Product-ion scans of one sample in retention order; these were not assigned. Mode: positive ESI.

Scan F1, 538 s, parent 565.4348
strong (>30%): 563.3754
medium (5-30%): 149.1360 158.9656 161.1217 226.9511 240.0945 283.2945 330.1172 340.0627 391.1439 438.7911 529.8203 562.4319 562.8554

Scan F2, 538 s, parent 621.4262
strong (>30%): 145.9594 184.9422 186.9569 199.7625 224.9464 240.9630 242.9565 409.1463 410.1384 570.3644 577.3295 579.3317 580.3478 619.4087

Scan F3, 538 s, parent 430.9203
strong (>30%): 131.0717 158.9649 182.9017 184.8935 311.2917 312.2942 429.3108 429.3659
medium (5-30%): 106.0627 153.1266 174.1217 226.9557 246.0959 390.1919

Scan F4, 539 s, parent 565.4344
strong (>30%): 158.9618 226.9488 563.3746
medium (5-30%): 133.0889 190.0105 243.1196 248.1103 276.2962 292.8875 295.0852 310.3106 363.9913 490.4306 498.2408

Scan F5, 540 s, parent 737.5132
strong (>30%): 73.1009 135.0015 184.8867 226.9506 243.9458 253.0693 286.1452 302.8521 545.6865 668.4060 694.2661 705.6873 706.4541 735.4746

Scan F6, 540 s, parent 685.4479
strong (>30%): 158.9660 187.0861 243.1286 388.6786 410.8414 506.0674 535.9844 591.3832 641.4017 648.4222 662.0859 670.7742 683.4222 683.7800

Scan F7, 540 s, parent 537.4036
strong (>30%): 158.9639 182.1321 183.1003 184.8920 265.9439 274.8091 292.8667 301.0568 425.7883 426.8238 427.2310 430.4706 509.0402 535.8140

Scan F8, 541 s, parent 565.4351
strong (>30%): 563.3757
medium (5-30%): 129.9912 135.0475 158.9627 196.1078 226.8937 226.9486 227.9526 286.9297 310.3056 311.3101 339.1520 526.3381 542.9415

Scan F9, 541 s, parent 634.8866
strong (>30%): 120.9810 158.9624 161.0126 183.1003 226.9513 565.4183
medium (5-30%): 68.0324 90.9749 174.9442 184.8902 196.8945 553.3840 596.2264 631.4453

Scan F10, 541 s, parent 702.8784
strong (>30%): 129.9799 158.9670 226.9515 294.9344 663.4540 699.9604 699.9904 700.4249
medium (5-30%): 130.9323 336.9455 493.3256 537.3907 553.3793 699.4723

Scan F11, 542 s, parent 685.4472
strong (>30%): 145.9665 300.1742 351.8265 440.1999 518.3430 552.0286 553.3265 569.0103 604.2542 671.8950 674.6193 683.1471 683.4313 683.5043

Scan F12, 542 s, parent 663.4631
strong (>30%): 383.1400 439.2009 495.2647 496.2646 551.3253 661.5060
medium (5-30%): 50.0291 251.0433 320.8635 440.2105 497.2632 552.3292 607.3951 661.4555

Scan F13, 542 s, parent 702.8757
strong (>30%): 158.9654 226.9537 227.9682
medium (5-30%): 149.0460 156.9545 192.0271 197.9689 264.9426 413.1695 489.8011 566.4305 698.9709 699.6131 700.8904

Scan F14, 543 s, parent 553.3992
strong (>30%): 313.1792
medium (5-30%): 158.9664 312.1714 314.1837 315.1800 550.6226
weak (<5%): 149.1311 194.8672 263.1933 264.2095 312.2202 321.2238 551.3561 551.6470

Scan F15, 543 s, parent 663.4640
strong (>30%): 439.2034 495.2684 496.2738 551.3275
medium (5-30%): 226.9499 320.8691 327.0810 383.1383 383.1979 440.2033 552.3277 607.3898 608.3843 661.4978

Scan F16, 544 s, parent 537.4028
strong (>30%): 129.9863 155.0709 162.0983 170.0981 197.9740 265.9673 266.1491 281.0544 382.3140 446.1172 516.3466 516.8487 521.2879 534.3238

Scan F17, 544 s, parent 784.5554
strong (>30%): 122.0977
medium (5-30%): 107.0746 123.0958 124.0887 226.9546 496.2893 551.3196 607.3885
weak (<5%): 106.0673 158.9589 453.3049 495.2686 608.3915 781.5267

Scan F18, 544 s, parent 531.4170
strong (>30%): 105.0015
medium (5-30%): 68.0769 106.0063 138.0504 143.0453 145.0182 158.9664 173.0728 197.1148 226.9476 304.3090 342.2528 491.3441 529.3690

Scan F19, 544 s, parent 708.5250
strong (>30%): 129.9870 295.2292 327.0666 439.1978 440.2155 495.2679 496.2664 496.2980 551.3273 552.3323 663.4435 664.4680 706.9476
medium (5-30%): 607.3876

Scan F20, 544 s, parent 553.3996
strong (>30%): 313.1804
medium (5-30%): 263.1974 312.1694 314.1795 315.1723 551.6136
weak (<5%): 151.1086 177.0939 264.1943 265.2145 279.1886 316.1962 405.3499 551.3613

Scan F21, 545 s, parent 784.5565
strong (>30%): 122.0967
medium (5-30%): 123.0959 124.0874 125.0856 495.2607 551.3214
weak (<5%): 110.0867 362.9251 396.9153 439.1861 496.2498 607.3849 608.3831 663.4481

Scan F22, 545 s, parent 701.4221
strong (>30%): 226.9508 698.4853 699.4937 701.4178
medium (5-30%): 158.9630 173.0804 194.8781 241.1809 265.9677 313.1831 369.6520 467.3012 632.9275 698.9861

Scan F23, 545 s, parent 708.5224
strong (>30%): 439.2029 495.2632 496.2724 551.3250 552.3262 607.3866 608.3921
medium (5-30%): 226.9544 327.0696 383.1424 438.2861 440.2138 663.4442 664.4498

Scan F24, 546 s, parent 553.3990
strong (>30%): 313.1808
medium (5-30%): 263.1945 314.1852 315.1800 551.3709 551.4279
weak (<5%): 91.8714 103.0164 183.1331 214.7860 267.9737 312.1734 316.1933 550.6293

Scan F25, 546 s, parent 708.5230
strong (>30%): 383.1462 439.2021 495.2626 496.2669 551.3264 607.3863
medium (5-30%): 226.9509 251.0510 440.2041 497.2684 552.3275 553.3312 608.3954 663.4449

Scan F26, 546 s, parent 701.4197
strong (>30%): 226.9519
medium (5-30%): 135.1242 158.9660 193.0903 197.0374 430.8929 454.2884 562.0336 640.4761 648.4490 670.3738 678.9812 685.4220 698.9798

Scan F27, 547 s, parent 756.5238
strong (>30%): 94.0658 685.4356 686.4360
medium (5-30%): 94.0918 97.0748 108.0891 158.9632 174.1242 225.1373 235.0511 301.1542 495.2635 686.3185 754.4186

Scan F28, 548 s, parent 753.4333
strong (>30%): 94.0656 685.4320 686.4372
medium (5-30%): 93.0543 174.0799 226.9509 311.3104 322.1987 495.2715 686.3248 686.6220 714.9931 715.6532 749.8239

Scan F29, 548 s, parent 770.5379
strong (>30%): 108.0813 226.9539
medium (5-30%): 105.9480 109.0783 110.0869 158.9624 223.0907 313.2060 367.8069 438.8248 465.2996 685.4222 699.4798 702.4148

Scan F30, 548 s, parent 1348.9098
strong (>30%): 685.4359 686.4385
medium (5-30%): 687.4390
weak (<5%): 664.4559 688.4453

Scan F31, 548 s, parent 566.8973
strong (>30%): 73.0756 79.0650 149.1312 158.9668 226.9520 282.3040 286.1459 299.2166 372.7127 465.2395 563.3800 563.8714 564.3873 564.8596

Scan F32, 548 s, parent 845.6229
strong (>30%): 147.1207 163.1467 183.1145 185.1116 186.1345 188.1118 279.0818 467.3411 663.4514 673.4848 685.4383 686.4362 785.5981 797.2181

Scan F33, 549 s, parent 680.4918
strong (>30%): 383.1413 439.2032 440.2075 495.2656 496.2711 551.3287 607.3908
medium (5-30%): 327.0777 384.1419 497.2708 552.3311 608.3968 663.4547 664.4518

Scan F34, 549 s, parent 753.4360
strong (>30%): 685.4357 686.4357
medium (5-30%): 77.0272 94.0654 158.9619 181.0467 425.2440 551.3274 608.3865 665.4680 687.2639 687.4424 694.9238 750.7728

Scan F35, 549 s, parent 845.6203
strong (>30%): 185.1134 186.1299 279.0972 297.0909 685.4330 842.6609
medium (5-30%): 115.0782 158.9691 159.0896 184.1124 198.9590 262.0902 673.4824 686.4235

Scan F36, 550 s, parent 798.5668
strong (>30%): 136.1127 137.1080 685.4264 796.5492
medium (5-30%): 102.0934 130.0008 133.0676 134.0761 134.0969 309.1931 439.1794 439.2128 495.2494 795.5685

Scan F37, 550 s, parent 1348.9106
strong (>30%): 685.4336 686.4374
medium (5-30%): 687.4400

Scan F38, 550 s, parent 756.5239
strong (>30%): 94.0663 685.4373 686.4382
medium (5-30%): 95.0673 292.0983 439.2289 468.7831 495.2636 496.3021 687.4271 688.4446 692.4225 733.1367 754.4519

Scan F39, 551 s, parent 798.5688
strong (>30%): 136.1134
medium (5-30%): 107.0745 109.0784 111.9953 132.9881 134.0953 137.1092 138.1029 139.0578 215.1246 408.0035 551.3335 686.4445 796.5182

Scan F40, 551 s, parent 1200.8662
strong (>30%): 537.3922 538.3963 685.4329
medium (5-30%): 226.9538 277.9135 306.8976 322.8418 393.9317 449.4571 537.3075 539.3962 543.4441 685.5422 686.4407

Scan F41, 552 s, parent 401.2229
strong (>30%): 147.1182 150.0926 191.1405 192.1456 224.0228 233.0172 237.7287 265.0527 278.0781 279.9709 299.0579 328.0586 354.6768 357.0873

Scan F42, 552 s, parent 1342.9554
strong (>30%): 685.4342 686.4357
medium (5-30%): 551.3304 607.3881 663.4534 687.4454
weak (<5%): 495.2672

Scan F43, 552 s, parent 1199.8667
strong (>30%): 537.3936 538.3937 685.4291 686.4442
medium (5-30%): 226.9536 273.1856 362.4251 390.7894 535.3785 537.4943 539.3988 663.4658 685.5215 687.4568

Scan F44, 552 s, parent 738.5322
strong (>30%): 73.0261 158.9714 184.8838 265.9608 354.9655 439.1965 516.3373 545.2501 555.4004 604.1121 664.7019 685.4110 724.3464 736.9026

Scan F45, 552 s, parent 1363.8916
strong (>30%): 701.4036 702.4079 703.4219
medium (5-30%): 226.9503 313.0154 419.2151 480.4245 497.2689 553.3994 666.6172 699.4471 704.4111 1029.1232 1060.6790

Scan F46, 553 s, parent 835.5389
strong (>30%): 97.0668 166.8508 171.1046 173.0808 174.0885 174.1190 226.9490 283.8540 359.0269 421.7250 423.0953 685.4270 686.4715 687.4661

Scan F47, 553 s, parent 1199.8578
strong (>30%): 537.3933 538.3905 685.4304 686.4382
medium (5-30%): 158.9617 293.9306 372.0587 475.1380 501.2839 539.3850 662.7780 687.4518 687.5955 812.5513

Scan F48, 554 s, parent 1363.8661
strong (>30%): 701.4021 702.4005 703.4021
medium (5-30%): 226.9579 312.1035 362.9249 552.5327 568.8003 663.4344 685.4114 688.5143 690.7827 704.3864 725.8137

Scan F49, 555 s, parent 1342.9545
strong (>30%): 685.4333
medium (5-30%): 551.3159 607.3819 608.3925 663.4495 664.4470 686.4312
weak (<5%): 552.3336 687.4518

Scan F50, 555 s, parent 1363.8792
strong (>30%): 701.4015 702.4131
medium (5-30%): 134.0503 140.0638 232.0881 600.7599 607.3940 611.8255 663.4474 674.0054 685.4521 703.4237 705.5599 708.4282

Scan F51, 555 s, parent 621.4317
strong (>30%): 118.9646 251.0815 265.9636 286.0541 312.8740 331.1945 344.7464 413.7676 420.8052 431.7313 481.2661 509.2112 550.3407 621.4233

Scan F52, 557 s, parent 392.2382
strong (>30%): 61.9688 102.9244 147.1181 148.1204 149.0218 198.9308 212.9658 287.0454 290.8820 307.8748 325.0841
medium (5-30%): 162.0022 242.0786 268.7924

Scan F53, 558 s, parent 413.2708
strong (>30%): 103.9600 147.1185 173.0964 175.1555 188.2182 204.0527 236.8674 253.8493 283.8308 288.0545 305.0536 340.3748 343.1970 356.3396

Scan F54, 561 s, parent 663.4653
strong (>30%): 214.9175 383.1368 439.1990 495.2674 496.2639 551.3315 552.3271 607.3751
medium (5-30%): 291.0543 342.9712 463.1753 474.8517 569.8259 661.4924

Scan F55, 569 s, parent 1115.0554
strong (>30%): 194.0360 196.0334
medium (5-30%): 84.1195 151.0180 176.0225 180.0112 180.0326 193.1260 195.0392 230.8982 844.8991 892.2541 930.8297 987.3762

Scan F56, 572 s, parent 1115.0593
strong (>30%): 194.0347 196.0320
medium (5-30%): 158.9637 176.0360 192.0198 193.1234 196.0607 197.0457 197.0820 204.0210 206.0330 917.0671 952.0938 1076.0569

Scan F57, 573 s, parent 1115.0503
strong (>30%): 194.0335 196.0335
medium (5-30%): 107.9318 108.1428 149.0119 175.9991 176.0281 192.0199 195.0406 197.0352 202.0189 364.0711 584.0195 937.5825

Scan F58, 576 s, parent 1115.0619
strong (>30%): 194.0340 196.0319
medium (5-30%): 140.1512 167.8344 193.9846 195.0376 197.0362 627.7812 904.5441 965.0965 970.3593 970.8801 1000.8377 1006.3483

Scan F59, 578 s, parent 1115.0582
strong (>30%): 194.0354 195.0384 196.0358
medium (5-30%): 98.0813 187.1355 191.1536 192.0187 202.0170 204.0302 216.0215 618.6636 802.9081 808.7896 837.4246

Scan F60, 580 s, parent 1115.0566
strong (>30%): 194.0357
medium (5-30%): 101.1142 176.0211 192.0158 194.0634 195.0443 196.0313 201.9934 206.0378 767.2311 839.0087 922.9830 984.4143 1066.2533

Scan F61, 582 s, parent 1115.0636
strong (>30%): 194.0331 196.0340
medium (5-30%): 133.9722 152.9935 161.0534 172.0974 195.0349 226.2825 418.8484 479.1422 594.2467 725.4503 742.6678 934.7393

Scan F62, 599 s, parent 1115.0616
strong (>30%): 194.0355 196.0339
medium (5-30%): 51.0292 176.0307 192.0253 195.0405 196.0857 198.0807 395.2554 620.0599 694.6855 832.0129 922.0336 967.9168

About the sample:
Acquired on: maXis
Extract: methanol
Run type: standard
Dose: 10 µM
Data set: NIH Pharmacologically Active Library
Accession: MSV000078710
